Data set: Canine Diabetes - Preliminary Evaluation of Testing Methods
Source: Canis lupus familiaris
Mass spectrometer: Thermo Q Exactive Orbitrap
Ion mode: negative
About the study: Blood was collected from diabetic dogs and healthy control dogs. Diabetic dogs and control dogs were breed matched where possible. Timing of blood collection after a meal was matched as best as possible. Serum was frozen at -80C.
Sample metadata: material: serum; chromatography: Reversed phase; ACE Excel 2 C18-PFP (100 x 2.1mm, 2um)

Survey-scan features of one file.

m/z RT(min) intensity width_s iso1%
166.9244 1.57 6.4e4 31 -
175.9593 1.57 5.5e4 27 -
337.0445 1.57 3.8e4 5 -
230.9557 1.57 3.2e4 9 -
300.0836 1.58 3.5e5 4 13
390.0789 1.58 3.4e5 4 -
408.0892 1.58 3.2e5 4 16
334.0892 1.58 3.0e5 4 -
340.0760 1.58 2.6e5 4 14
316.0788 1.58 2.5e5 4 12
416.0617 1.58 2.4e5 4 15
430.0714 1.58 2.3e5 5 16
347.0731 1.58 1.7e5 5 -
581.1618 1.58 1.7e5 3 24
545.1847 1.58 1.6e5 3 -
335.0833 1.58 1.4e5 4 -
256.0937 1.58 1.0e5 4 -
406.1467 1.58 9.9e4 3 -
399.0338 1.58 9.4e4 5 31
360.0683 1.58 9.2e4 5 12
270.0734 1.58 8.9e4 4 -
373.0996 1.58 8.0e4 4 -
573.1795 1.58 7.9e4 4 -
302.0996 1.58 7.2e4 3 -
376.0528 1.58 7.1e4 5 -
140.0463 1.58 6.5e4 4 -
356.0504 1.58 6.4e4 4 -
408.0635 1.58 6.2e4 4 -
329.0629 1.58 5.8e4 5 -
398.0516 1.58 5.8e4 5 -
374.0836 1.58 5.8e4 3 -
448.0521 1.58 5.3e4 4 -
438.0437 1.58 5.1e4 5 -
202.0724 1.58 5.1e4 4 -
412.0607 1.58 5.1e4 4 -
372.0138 1.58 5.0e4 4 -
458.0661 1.58 4.9e4 4 -
574.1626 1.58 4.9e4 3 -
303.0837 1.58 4.3e4 4 -
238.0489 1.58 4.2e4 3 -
248.0775 1.58 4.0e4 4 -
536.0319 1.58 3.9e4 4 -
206.9725 1.58 3.9e4 20 -
413.0435 1.58 3.8e4 3 -
418.0189 1.58 3.8e4 5 -
124.0515 1.58 3.8e4 5 -
444.0565 1.58 3.8e4 4 -
109.0405 1.58 3.5e4 5 -
258.0730 1.58 3.5e4 4 -
133.0507 1.60 4.3e5 5 5
139.0513 1.60 3.8e5 4 8
346.0563 1.60 2.6e5 5 -
123.0564 1.60 1.1e5 5 -
167.0461 1.60 8.1e4 4 -
121.0406 1.60 5.6e4 5 -
436.0512 1.60 5.3e4 5 -
406.0733 1.60 5.0e4 5 -
160.0616 1.60 4.8e4 6 -
378.0788 1.60 4.0e4 5 -
355.0450 1.60 3.6e4 4 -
201.0385 1.60 3.4e4 4 -
414.0451 1.60 3.1e4 4 -
402.1152 1.61 2.9e5 4 17
242.0783 1.61 2.6e5 5 12
288.0837 1.61 2.5e5 5 10
191.0198 1.61 6.6e4 6 -
85.0289 1.61 6.1e4 3 -
202.0825 1.61 4.1e4 3 -
278.0544 1.61 3.9e4 4 -
138.0309 1.61 3.1e4 9 -
173.9866 1.62 2.8e5 4 -
100.9879 1.62 2.0e5 88 -
210.9721 1.62 3.9e4 4 -
160.8420 1.64 3.3e5 11 -
197.0067 1.64 1.9e5 5 -
164.8360 1.64 1.0e5 11 -
240.9964 1.64 9.6e4 5 -
258.9775 1.64 5.8e4 5 -
248.9694 1.64 5.2e4 5 -
186.9779 1.64 3.9e4 5 -
162.8391 1.65 3.2e5 10 -
289.8606 1.65 3.7e4 4 -
320.9143 1.66 1.1e5 16 -
299.9175 1.66 4.0e4 33 -
330.8697 1.66 3.8e4 14 -
174.0406 1.66 3.7e4 6 -
156.9155 1.66 3.5e4 16 -
214.9503 1.67 9.2e4 21 -
186.9296 1.67 8.0e4 11 -
231.9782 1.67 5.9e4 36 -
240.8748 1.67 5.2e4 16 -
426.8746 1.67 4.8e4 16 -
259.8161 1.67 3.6e4 8 -
136.9524 1.67 3.1e4 12 -
270.9076 1.69 1.2e5 13 -
196.8849 1.69 7.7e4 17 -
267.1098 1.69 6.0e4 4 -
84.0087 1.69 5.1e4 68 -
210.9135 1.69 4.5e4 13 -
203.9832 1.69 3.9e4 11 -
328.8870 1.69 3.2e4 13 -
194.9274 1.70 3.6e5 18 -
314.8973 1.70 2.5e5 20 -
232.9744 1.70 2.2e5 51 10
222.9356 1.70 1.4e5 32 -
186.9554 1.70 8.7e4 21 -
115.0036 1.70 7.9e4 13 -
236.9321 1.70 6.3e4 21 -
230.9191 1.70 5.3e4 12 -
238.8913 1.70 3.3e4 10 -
290.0881 1.70 3.2e4 5 -
126.0561 1.70 3.1e4 4 -
98.9556 1.71 3.1e5 21 -
216.9093 1.71 2.8e5 16 -
195.8109 1.71 1.6e5 9 -
255.8221 1.71 1.1e5 8 -
257.8191 1.71 1.0e5 8 -
98.9642 1.71 6.5e4 17 -
248.8997 1.71 5.5e4 10 -
231.9554 1.71 3.2e4 31 -
197.8079 1.73 1.9e5 8 -
226.9179 1.73 1.7e5 18 -
199.8050 1.73 9.7e4 8 -
154.9188 1.73 9.2e4 27 -
304.0787 1.73 3.7e4 3 -
278.8796 1.73 3.4e4 10 -
258.0727 1.73 3.0e4 3 -
164.9474 1.74 3.7e5 18 -
180.9125 1.74 8.5e4 20 -
139.0071 1.74 7.9e4 12 -
348.0683 1.74 3.3e4 4 -
322.8695 1.75 4.4e4 11 -
210.9330 1.75 3.3e4 16 -
118.9420 1.77 3.0e5 32 -
88.8990 1.77 9.8e4 12 -
97.9592 1.77 5.0e4 19 -
243.0640 1.78 5.3e4 4 -
253.0928 1.79 3.4e5 5 10
256.0938 1.79 3.1e5 5 10
247.9843 1.79 2.8e5 5 -
147.0299 1.79 1.3e5 5 -
165.0055 1.79 1.3e5 5 -
288.8767 1.79 1.2e5 5 -
290.8741 1.79 1.2e5 5 -
346.0890 1.79 1.0e5 4 -
164.0120 1.79 9.4e4 5 -
226.0120 1.79 8.4e4 5 -
309.9551 1.79 6.9e4 5 -
341.0301 1.79 5.5e4 4 -
354.0611 1.79 5.4e4 4 -
187.9908 1.79 5.3e4 6 -
325.9805 1.79 4.2e4 5 -
353.9444 1.79 4.1e4 3 -
292.8709 1.79 3.8e4 5 -
87.0450 1.79 3.8e4 5 -
251.0772 1.79 3.6e4 4 -
351.9896 1.79 3.5e4 5 -
240.0125 1.81 4.2e5 5 8
335.0493 1.81 4.1e5 4 14
278.9982 1.81 3.6e5 4 -
166.0134 1.81 3.2e5 4 -
257.0778 1.81 2.9e5 4 8
257.9932 1.81 2.4e5 5 13
279.0597 1.81 2.2e5 4 11
185.9939 1.81 1.7e5 5 -
286.9700 1.81 1.5e5 4 -
285.0112 1.81 1.4e5 5 -
126.0198 1.81 1.2e5 5 -
206.0491 1.81 1.2e5 5 -
168.0178 1.81 1.1e5 4 -
318.0452 1.81 1.1e5 3 -
301.9830 1.81 1.0e5 6 -
345.9727 1.81 9.8e4 5 -
150.0171 1.81 9.8e4 5 -
172.0251 1.81 9.1e4 5 -
296.0636 1.81 8.5e4 3 -
384.9589 1.81 7.5e4 4 -
129.0322 1.81 6.6e4 5 -
264.0100 1.81 6.0e4 5 -
189.0029 1.81 5.7e4 4 -
229.0213 1.81 5.7e4 4 -
224.9797 1.81 5.0e4 4 -
303.0216 1.81 4.9e4 4 -
227.9598 1.81 4.6e4 5 -
271.9498 1.81 4.5e4 4 -
144.0301 1.81 3.5e4 8 -
273.9655 1.81 3.3e4 5 -
97.0040 1.81 3.2e4 7 -
331.1257 1.82 1.2e5 4 -
235.0084 1.82 1.1e5 5 -
296.9788 1.82 5.9e4 5 -
298.9168 1.83 3.1e5 33 -
300.0506 1.83 1.6e5 5 -
238.0600 1.83 1.3e5 4 -
176.0563 1.83 1.1e5 4 -
278.9799 1.83 9.5e4 32 -
248.0886 1.83 7.6e4 4 -
159.0299 1.83 7.2e4 9 -
71.0132 1.83 5.2e4 9 -
166.0275 1.83 4.5e4 3 -
228.0180 1.83 4.2e4 3 -
198.0383 1.84 9.9e4 5 -
242.0279 1.84 3.6e4 4 -
257.8191 1.86 8.4e4 17 -
203.9970 1.86 6.2e4 4 -
260.0087 1.86 3.5e4 6 -
259.8159 1.86 3.3e4 6 -
197.8079 1.87 1.2e5 9 -
195.8109 1.87 9.4e4 9 -
255.8220 1.87 8.1e4 17 -
199.8049 1.87 6.5e4 8 -
198.0771 1.87 3.5e4 4 -
114.0560 1.87 3.2e4 5 -
173.0091 1.88 3.6e4 5 -
112.0404 1.88 3.4e4 6 -
408.9569 1.88 3.3e4 5 -
324.9801 1.88 3.1e4 6 -
197.0397 1.90 4.0e5 5 -
302.9968 1.90 1.9e5 5 12
111.0087 1.90 1.4e5 5 -
89.0750 1.90 9.0e4 10 -
288.9872 1.90 6.0e4 5 -
310.9687 1.90 5.7e4 5 -
166.0509 1.90 5.0e4 4 -
259.0069 1.90 4.2e4 5 -
274.9721 1.90 3.3e4 5 -
318.9617 1.90 3.0e4 5 -
304.9142 1.92 3.8e4 22 -
145.0618 1.92 3.4e4 4 -
151.0070 1.94 2.3e5 4 -
247.0568 1.96 5.5e4 11 -
227.0310 1.96 3.0e4 3 -
183.0410 1.98 1.2e5 4 -
116.0352 1.98 1.2e5 6 -
173.0454 1.98 8.8e4 6 -
139.0513 1.98 8.6e4 4 -
181.0254 1.98 5.5e4 3 -
221.0543 1.99 1.5e5 5 -
265.0440 1.99 5.4e4 5 -
283.0248 1.99 5.0e4 4 -
197.0566 1.99 4.8e4 5 -
278.9394 1.99 4.0e4 5 -
211.0256 1.99 3.2e4 4 -
181.0367 2.00 1.8e5 4 -
147.0299 2.00 1.5e5 5 -
203.0186 2.00 7.2e4 4 -
137.0468 2.00 5.4e4 5 -
121.0296 2.00 4.4e4 87 -
171.0081 2.00 4.3e4 4 -
136.0283 2.00 4.3e4 3 -
271.0319 2.00 4.3e4 3 -
186.9925 2.02 5.6e4 5 -
125.0216 2.02 5.0e4 4 -
73.0289 2.03 3.8e4 5 -
79.9566 2.03 3.3e4 14 -
115.0037 2.04 1.5e5 5 -
158.9933 2.04 3.1e4 5 -
89.0752 2.05 1.1e5 4 -
173.0818 2.05 3.7e4 4 -
129.0194 2.07 2.1e5 5 -
206.9945 2.08 5.8e4 14 -
141.0028 2.09 1.3e5 14 -
367.1255 2.09 4.9e4 8 -
298.0791 2.09 4.7e4 6 -
232.9978 2.11 2.2e5 4 -
92.0067 2.11 1.4e5 80 -
276.9877 2.11 6.7e4 4 -
160.9986 2.11 5.3e4 4 -
193.0098 2.11 3.8e4 4 -
215.0174 2.12 1.2e5 4 -
250.9843 2.12 8.4e4 14 -
239.0149 2.12 3.4e4 4 -
140.0105 2.13 1.7e5 12 -
210.9723 2.13 7.6e4 10 -
392.0944 2.15 2.8e5 4 16
330.0941 2.15 2.0e5 4 -
375.0677 2.15 1.9e5 4 14
370.0865 2.15 1.5e5 4 -
285.0728 2.15 1.4e5 4 13
396.1079 2.15 1.3e5 4 -
374.0838 2.15 1.0e5 4 12
414.0766 2.15 7.6e4 4 -
354.0605 2.15 7.5e4 4 -
284.0886 2.15 7.0e4 3 -
318.0941 2.15 4.8e4 3 -
331.0783 2.15 3.8e4 4 -
157.9787 2.15 3.6e4 3 -
300.0836 2.16 4.2e4 4 -
319.0895 2.16 3.9e4 3 -
205.0353 2.16 3.9e4 6 -
288.9496 2.17 3.6e4 6 -
188.0564 2.19 2.3e5 5 9
248.9602 2.19 4.5e4 22 -
216.0988 2.19 3.7e4 5 -
133.0507 2.20 3.0e5 4 -
272.0888 2.20 2.2e5 5 10
260.0451 2.20 1.9e5 4 9
276.0174 2.20 1.6e5 5 13
174.0771 2.20 1.1e5 5 -
262.0596 2.20 7.6e4 4 -
198.0747 2.20 7.5e4 5 -
226.0833 2.20 6.6e4 5 -
274.0019 2.20 5.5e4 5 -
284.0255 2.20 5.0e4 5 -
328.0325 2.20 4.4e4 3 -
159.0300 2.20 4.0e4 6 -
265.9886 2.20 3.6e4 4 -
131.9985 2.20 3.4e4 4 -
172.8680 2.20 3.2e4 6 -
145.0368 2.22 1.9e5 4 -
193.0175 2.22 1.7e5 5 5
89.0749 2.22 1.4e5 3 -
198.0383 2.22 9.6e4 5 -
88.0400 2.22 8.8e4 5 -
181.0133 2.22 8.2e4 3 -
147.0663 2.22 5.6e4 5 -
266.9448 2.22 4.7e4 17 -
222.0440 2.22 4.5e4 5 -
235.0320 2.22 4.2e4 4 -
242.0282 2.22 4.0e4 4 -
136.9323 2.22 3.6e4 25 -
170.8708 2.22 3.6e4 6 -
330.9233 2.22 3.2e4 19 -
377.1509 2.22 3.1e4 3 -
183.0101 2.22 3.1e4 3 -
88.8990 2.23 1.1e5 4 -
152.0468 2.23 5.8e4 4 -
97.0039 2.23 5.4e4 9 -
282.0097 2.23 3.2e4 5 -
129.0558 2.24 7.3e4 7 -
231.9553 2.24 3.7e4 9 -
142.0510 2.24 3.0e4 5 -
160.8420 2.26 3.9e5 14 -
164.8360 2.26 1.2e5 30 -
219.0777 2.26 3.6e4 4 -
170.8333 2.26 3.6e4 5 -
250.9783 2.27 3.7e4 4 -
228.9963 2.28 3.9e5 4 8
185.0067 2.28 2.9e5 5 -
99.0085 2.28 1.4e5 5 -
257.0278 2.28 1.3e5 4 -
139.0012 2.28 1.2e5 5 -
174.9776 2.28 1.1e5 5 -
206.9886 2.28 9.6e4 5 -
334.9564 2.28 7.1e4 4 -
188.0022 2.28 6.4e4 4 -
244.9611 2.28 6.2e4 5 -
290.9668 2.28 6.1e4 4 -
216.9437 2.28 5.6e4 3 -
260.9337 2.28 3.9e4 2 -
197.8078 2.28 3.8e4 5 -
230.9754 2.28 3.4e4 15 -
73.0289 2.29 3.3e5 6 -
340.9733 2.29 3.3e4 4 -
243.0483 2.31 1.2e5 4 -
360.1050 2.31 4.5e4 3 -
215.0173 2.32 4.1e5 5 7
232.9978 2.32 3.6e5 5 7
229.0692 2.32 2.5e5 4 -
278.0547 2.32 2.0e5 4 -
276.9877 2.32 1.9e5 5 -
160.9986 2.32 1.7e5 6 -
346.1254 2.32 1.6e5 4 -
215.0733 2.32 1.3e5 4 -
291.0399 2.32 9.4e4 3 -
143.0325 2.32 8.4e4 5 -
320.9773 2.32 7.1e4 5 -
202.9644 2.32 6.9e4 3 -
280.0515 2.32 6.2e4 4 -
155.0099 2.32 6.1e4 5 -
300.9850 2.32 6.0e4 6 -
193.0100 2.32 4.4e4 5 -
163.0249 2.32 3.9e4 6 -
246.9548 2.32 3.3e4 3 -
378.0785 2.33 2.0e5 4 11
400.0608 2.33 7.9e4 4 -
310.0657 2.33 6.1e4 4 -
290.1000 2.33 6.0e4 4 -
239.0149 2.33 5.6e4 6 -
244.0937 2.33 5.5e4 4 -
162.9955 2.33 5.2e4 6 -
271.0568 2.33 4.6e4 4 -
286.0680 2.33 4.5e4 4 -
222.9692 2.33 4.1e4 4 -
226.0834 2.33 3.9e4 4 -
112.0404 2.33 3.6e4 9 -
222.9894 2.33 3.1e4 4 -
299.9174 2.34 3.1e4 11 -
147.0663 2.36 3.0e4 4 -
216.9393 2.37 3.1e4 38 -
145.0618 2.39 1.3e5 5 -
198.9363 2.39 1.3e5 74 -
102.0557 2.39 8.1e4 5 -
257.8192 2.39 4.2e4 6 -
197.8078 2.40 3.7e4 6 -
255.8221 2.41 4.5e4 6 -
144.9229 2.42 6.2e4 95 -
152.9585 2.42 3.4e4 97 -
219.0135 2.45 8.2e4 5 -
263.0033 2.45 5.7e4 4 -
